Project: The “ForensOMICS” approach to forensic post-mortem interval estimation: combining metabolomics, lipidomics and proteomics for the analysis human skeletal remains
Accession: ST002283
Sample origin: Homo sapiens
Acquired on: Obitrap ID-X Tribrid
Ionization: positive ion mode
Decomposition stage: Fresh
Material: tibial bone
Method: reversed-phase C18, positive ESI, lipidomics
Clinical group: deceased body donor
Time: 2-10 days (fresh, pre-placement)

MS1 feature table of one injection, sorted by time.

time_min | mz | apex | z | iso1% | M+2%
7.16 | 846.6495 | 8.2e5 | - | - | -
7.16 | 687.9354 | 8.0e5 | - | - | -
7.16 | 803.6004 | 7.8e5 | - | - | -
7.16 | 665.9222 | 7.7e5 | - | - | -
7.16 | 709.5817 | 7.6e5 | - | - | -
7.16 | 439.3836 | 7.6e5 | - | - | -
7.16 | 872.6682 | 6.3e5 | - | - | -
7.16 | 973.6952 | 6.2e5 | - | - | -
7.16 | 716.5170 | 6.2e5 | - | - | -
7.17 | 866.7079 | 3.4e6 | 1 | 78 | -
7.17 | 823.6491 | 2.1e6 | - | - | -
7.17 | 782.6147 | 2.0e6 | - | - | -
7.17 | 812.6608 | 1.9e6 | - | - | -
7.17 | 794.6123 | 1.6e6 | - | - | -
7.17 | 957.7009 | 1.5e6 | - | - | -
7.17 | 842.6710 | 1.5e6 | 1 | 57 | -
7.17 | 869.7243 | 1.4e6 | - | - | -
7.17 | 1030.7924 | 9.8e5 | 1 | 67 | -
7.17 | 797.6697 | 8.5e5 | 3 | 76 | -
7.17 | 984.7466 | 8.2e5 | - | - | -
7.17 | 734.5949 | 7.8e5 | - | - | -
7.17 | 787.5701 | 7.6e5 | - | - | -
7.18 | 913.6751 | 3.4e6 | 1 | 61 | -
7.18 | 1125.8287 | 2.8e6 | 1 | 37 | -
7.18 | 840.6922 | 2.6e6 | 1 | 49 | -
7.18 | 832.6354 | 2.3e6 | - | - | -
7.18 | 838.6764 | 2.1e6 | 1 | 65 | -
7.18 | 1002.7610 | 1.4e6 | 1 | 69 | -
7.18 | 887.6601 | 1.2e6 | - | - | -
7.18 | 1001.7291 | 1.2e6 | - | - | -
7.18 | 1018.7587 | 1.1e6 | 1 | 46 | -
7.18 | 523.3769 | 1.1e6 | - | - | -
7.18 | 809.6337 | 1.0e6 | - | - | -
7.18 | 820.6310 | 9.9e5 | 1 | 54 | -
7.18 | 886.7236 | 9.7e5 | - | - | -
7.18 | 984.7259 | 8.3e5 | - | - | -
7.18 | 801.5858 | 7.8e5 | - | - | -
7.18 | 800.6555 | 7.7e5 | - | - | -
7.18 | 651.4569 | 7.6e5 | - | - | -
7.18 | 513.4203 | 7.5e5 | - | - | -
7.18 | 857.6895 | 7.4e5 | - | - | -
7.18 | 924.6421 | 7.2e5 | - | - | -
7.18 | 611.5261 | 6.8e5 | - | - | -
7.18 | 845.6495 | 6.8e5 | - | - | -
7.18 | 1169.8557 | 2.3e6 | 1 | 47 | -
7.18 | 877.6646 | 1.1e6 | - | - | -
7.18 | 871.6643 | 1.1e6 | - | - | -
7.18 | 898.6867 | 9.0e5 | - | - | -
7.18 | 909.6255 | 7.9e5 | - | - | -
7.18 | 827.6433 | 7.8e5 | - | - | -
7.18 | 645.4983 | 7.8e5 | - | - | -
7.18 | 999.7115 | 7.1e5 | - | - | -
7.18 | 747.5681 | 6.5e5 | - | - | -
7.18 | 901.7128 | 6.4e5 | - | - | -
7.19 | 959.7211 | 1.3e6 | - | - | -
7.20 | 939.6905 | 3.7e6 | 1 | 60 | -
7.20 | 1038.8190 | 2.5e6 | 1 | 79 | -
7.20 | 1040.8314 | 2.2e6 | 1 | 64 | -
7.20 | 920.6884 | 1.9e6 | - | - | -
7.20 | 790.5891 | 1.7e6 | - | - | -
7.20 | 984.8051 | 1.6e6 | 1 | 52 | -
7.20 | 983.7168 | 1.6e6 | - | - | -
7.20 | 852.6553 | 1.5e6 | 1 | 58 | -
7.20 | 1000.8013 | 1.4e6 | 1 | 53 | -
7.20 | 696.5419 | 1.4e6 | - | - | -
7.20 | 854.6696 | 1.3e6 | 1 | 49 | -
7.20 | 672.5283 | 9.6e5 | - | - | -
7.20 | 1043.7738 | 8.7e5 | 1 | 90 | -
7.20 | 584.4379 | 7.9e5 | - | - | -
7.20 | 1032.8059 | 7.4e5 | - | - | -
7.20 | 766.5826 | 6.6e5 | - | - | -
7.20 | 848.6990 | 6.2e5 | - | - | -
7.21 | 1168.8514 | 3.5e6 | - | - | -
7.21 | 1006.7917 | 3.0e6 | 1 | 62 | -
7.21 | 702.5376 | 2.8e6 | - | - | -
7.21 | 1037.7762 | 2.5e6 | - | - | -
7.21 | 810.6456 | 2.3e6 | 1 | 64 | -
7.21 | 864.6926 | 2.2e6 | - | - | -
7.21 | 1004.7758 | 2.1e6 | - | - | -
7.21 | 905.6962 | 1.9e6 | - | - | -
7.21 | 770.6142 | 1.8e6 | - | - | -
7.21 | 659.5185 | 1.8e6 | 1 | 46 | -
7.21 | 1009.7415 | 1.8e6 | - | - | -
7.21 | 657.5869 | 1.7e6 | - | - | -
7.21 | 808.6299 | 1.7e6 | - | - | -
7.21 | 688.5218 | 1.5e6 | - | - | -
7.21 | 1053.7708 | 1.5e6 | - | - | -
7.21 | 1066.8501 | 1.4e6 | 1 | 80 | -
7.21 | 775.4856 | 1.2e6 | - | - | -
7.21 | 834.6136 | 1.0e6 | - | - | -
7.21 | 1017.7568 | 9.5e5 | - | - | -
7.21 | 1010.8208 | 9.2e5 | - | - | -
7.21 | 628.5001 | 7.0e5 | - | - | -
7.21 | 820.0147 | 6.7e5 | - | - | -
7.21 | 628.4643 | 6.5e5 | - | - | -
7.21 | 951.8051 | 6.3e5 | - | - | -
7.23 | 740.6049 | 7.2e5 | - | - | -
7.24 | 656.5832 | 3.8e6 | - | - | -
7.24 | 778.6205 | 7.5e5 | - | - | -
7.24 | 637.1155 | 7.2e5 | - | - | -
7.24 | 637.5410 | 6.6e5 | - | - | -
7.24 | 466.4116 | 6.5e5 | - | - | -
7.24 | 663.4558 | 6.4e5 | - | - | -
7.25 | 540.4116 | 8.6e5 | - | - | -
7.25 | 596.5107 | 6.6e5 | - | - | -
7.27 | 690.9977 | 7.3e5 | - | - | -
7.28 | 524.5048 | 2.7e6 | 1 | 37 | -
7.28 | 506.4942 | 2.6e6 | 1 | 35 | -
7.28 | 607.4305 | 1.7e6 | - | - | -
7.28 | 862.2515 | 1.2e6 | - | - | -
7.28 | 864.2511 | 8.4e5 | - | - | -
7.28 | 597.7524 | 8.0e5 | - | - | -
7.28 | 408.3698 | 7.0e5 | - | - | -
7.28 | 378.3593 | 6.2e5 | - | - | -
7.28 | 1001.7604 | 6.7e5 | - | - | -
7.28 | 523.0024 | 6.7e5 | - | - | -
7.28 | 509.7002 | 6.4e5 | - | - | -
7.30 | 834.2208 | 3.3e6 | 1 | 69 | 69
7.30 | 719.6077 | 1.9e6 | 1 | 44 | -
7.30 | 598.0868 | 9.5e5 | - | - | -
7.30 | 786.6435 | 8.3e5 | - | - | -
7.30 | 787.6490 | 7.8e5 | - | - | -
7.30 | 837.0914 | 7.6e5 | - | - | -
7.30 | 798.6818 | 7.4e5 | - | - | -
7.30 | 709.9485 | 7.1e5 | - | - | -
7.30 | 632.5261 | 7.1e5 | - | - | -
7.30 | 538.0122 | 6.3e5 | - | - | -
7.31 | 996.8105 | 1.4e6 | - | - | -
7.31 | 814.6758 | 1.2e6 | - | - | -
7.31 | 731.9617 | 8.2e5 | - | - | -
7.31 | 863.2523 | 8.1e5 | - | - | -
7.32 | 770.6513 | 1.1e6 | - | - | -
7.32 | 528.4073 | 1.0e6 | - | - | -
7.32 | 735.0242 | 7.3e5 | - | - | -
7.33 | 799.6494 | 3.0e6 | 1 | 29 | -
7.33 | 612.4277 | 8.5e5 | - | - | -
7.33 | 536.4046 | 6.9e5 | - | - | -
7.33 | 859.1046 | 6.4e5 | - | - | -
7.35 | 537.6777 | 6.9e5 | - | - | -
7.35 | 771.6549 | 6.6e5 | - | - | -
7.35 | 775.9876 | 6.3e5 | - | - | -
7.36 | 756.5498 | 1.9e6 | 1 | 46 | -
7.36 | 519.3780 | 1.1e6 | - | - | -
7.36 | 878.6708 | 8.8e5 | - | - | -
7.36 | 803.6012 | 9.9e5 | - | - | -
7.36 | 624.9577 | 7.2e5 | - | - | -
7.36 | 997.7692 | 6.5e5 | - | - | -
7.37 | 824.6966 | 7.4e5 | - | - | -
7.37 | 627.1035 | 6.8e5 | - | - | -
7.37 | 722.5579 | 6.6e5 | - | - | -
7.37 | 790.5566 | 6.4e5 | - | - | -
7.38 | 890.7084 | 2.9e6 | - | - | -
7.38 | 796.6674 | 1.5e6 | 1 | 68 | -
7.39 | 538.5203 | 1.6e6 | 1 | 36 | -
7.40 | 895.6644 | 7.7e5 | - | - | -
7.40 | 665.9223 | 6.8e5 | - | - | -
7.41 | 965.7096 | 2.4e6 | 1 | 60 | -
7.41 | 1027.7780 | 1.2e6 | 1 | 75 | -
7.41 | 829.6172 | 1.1e6 | 1 | 43 | -
7.41 | 841.5254 | 8.7e5 | - | - | -
7.43 | 968.1670 | 8.3e5 | - | - | -
7.43 | 554.3942 | 6.2e5 | - | - | -
7.44 | 753.5895 | 3.2e6 | 1 | 53 | -
7.44 | 774.2537 | 1.4e6 | 1 | 68 | 42
7.44 | 700.5591 | 1.1e6 | - | - | -
7.44 | 524.7099 | 1.0e6 | - | - | -
7.44 | 523.0020 | 9.4e5 | - | - | -
7.44 | 643.9090 | 6.6e5 | - | - | -
7.44 | 783.6166 | 6.3e5 | - | - | -
7.45 | 782.5679 | 3.9e6 | 1 | 47 | 16
7.46 | 651.7913 | 7.2e5 | - | - | -
7.47 | 810.6019 | 3.9e6 | 1 | 52 | -
7.47 | 713.0112 | 8.1e5 | - | - | -
7.47 | 380.3382 | 6.6e5 | - | - | -
7.48 | 819.5120 | 7.9e5 | - | - | -
7.48 | 536.4044 | 6.7e5 | - | - | -
7.49 | 1050.8544 | 1.4e6 | 1 | 75 | -
7.49 | 764.6027 | 9.7e5 | 1 | 60 | -
7.49 | 958.7350 | 7.3e5 | - | - | -
7.50 | 924.7012 | 1.4e6 | - | - | -
7.50 | 997.8129 | 1.2e6 | - | - | -
7.50 | 798.0010 | 8.3e5 | - | - | -
7.50 | 665.7981 | 8.1e5 | - | - | -
7.50 | 612.4276 | 7.7e5 | 3 | 72 | -
7.51 | 1022.8235 | 2.5e6 | 1 | 73 | -
7.51 | 876.6617 | 1.9e6 | - | - | -
7.51 | 874.7146 | 7.9e5 | - | - | -
7.51 | 798.6085 | 7.8e5 | - | - | -
7.51 | 853.6568 | 6.9e5 | - | - | -
7.52 | 850.6775 | 2.5e6 | - | - | -
7.52 | 885.7219 | 1.7e6 | - | - | -
7.52 | 792.6357 | 1.3e6 | - | - | -
7.52 | 815.0790 | 1.2e6 | - | - | -
7.52 | 969.8140 | 1.1e6 | - | - | -
7.52 | 593.0894 | 1.0e6 | - | - | -
7.52 | 621.3943 | 8.7e5 | - | - | -
7.52 | 826.6390 | 8.1e5 | 1 | 55 | -
7.52 | 757.0370 | 7.6e5 | - | - | -
7.52 | 537.6780 | 7.3e5 | - | - | -
7.52 | 506.3938 | 7.3e5 | - | - | -
